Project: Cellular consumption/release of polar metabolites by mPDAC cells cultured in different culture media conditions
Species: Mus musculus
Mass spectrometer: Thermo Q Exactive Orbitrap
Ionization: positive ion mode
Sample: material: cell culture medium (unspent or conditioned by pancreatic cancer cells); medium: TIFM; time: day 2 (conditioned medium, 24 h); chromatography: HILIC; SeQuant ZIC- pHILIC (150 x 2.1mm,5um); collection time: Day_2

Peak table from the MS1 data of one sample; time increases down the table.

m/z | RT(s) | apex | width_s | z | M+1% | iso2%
256.782 | 626 | 3.1e5 | 15 | - | - | -
146.713 | 626 | 2.9e5 | 16 | - | - | -
221.040 | 626 | 2.9e5 | 18 | - | - | -
608.143 | 626 | 2.5e5 | 9 | - | - | -
437.023 | 626 | 2.4e5 | 14 | - | - | -
103.912 | 626 | 2.4e5 | 18 | - | - | -
179.951 | 626 | 2.4e5 | 13 | - | - | -
90.043 | 626 | 2.4e5 | 11 | - | - | -
341.049 | 626 | 2.3e5 | 20 | - | - | -
123.886 | 626 | 2.3e5 | 12 | - | - | -
93.019 | 626 | 2.0e5 | 18 | - | - | -
98.002 | 626 | 1.7e5 | 24 | - | - | -
88.058 | 627 | 9.5e5 | 14 | - | - | -
159.503 | 627 | 7.4e5 | 14 | - | - | -
176.056 | 627 | 5.5e5 | 12 | - | - | -
133.098 | 627 | 4.9e5 | 11 | - | - | -
159.444 | 627 | 4.6e5 | 7 | - | - | -
168.776 | 627 | 4.0e5 | 13 | - | - | -
250.888 | 627 | 3.4e5 | 18 | - | - | -
216.328 | 627 | 3.2e5 | 9 | - | - | -
586.862 | 627 | 3.1e5 | 11 | - | - | -
74.216 | 627 | 2.8e5 | 13 | - | - | -
301.949 | 627 | 2.8e5 | 8 | - | - | -
162.562 | 627 | 2.7e5 | 13 | - | - | -
79.115 | 627 | 2.6e5 | 12 | - | - | -
144.157 | 627 | 2.6e5 | 18 | - | - | -
138.033 | 627 | 2.5e5 | 12 | - | - | -
411.561 | 627 | 2.5e5 | 18 | - | - | -
130.864 | 627 | 2.1e5 | 18 | - | - | -
82.647 | 627 | 2.0e5 | 9 | - | - | -
74.079 | 627 | 1.9e5 | 11 | - | - | -
865.315 | 628 | 4.3e5 | 22 | - | - | -
235.022 | 628 | 3.1e5 | 14 | - | - | -
237.908 | 628 | 2.5e5 | 18 | - | - | -
104.427 | 628 | 2.1e5 | 20 | - | - | -
117.451 | 628 | 2.0e5 | 14 | - | - | -
256.166 | 629 | 7.0e5 | 34 | - | - | -
131.034 | 629 | 5.2e5 | 14 | - | - | -
357.219 | 629 | 3.6e5 | 6 | - | - | -
387.192 | 629 | 3.4e5 | 9 | - | - | -
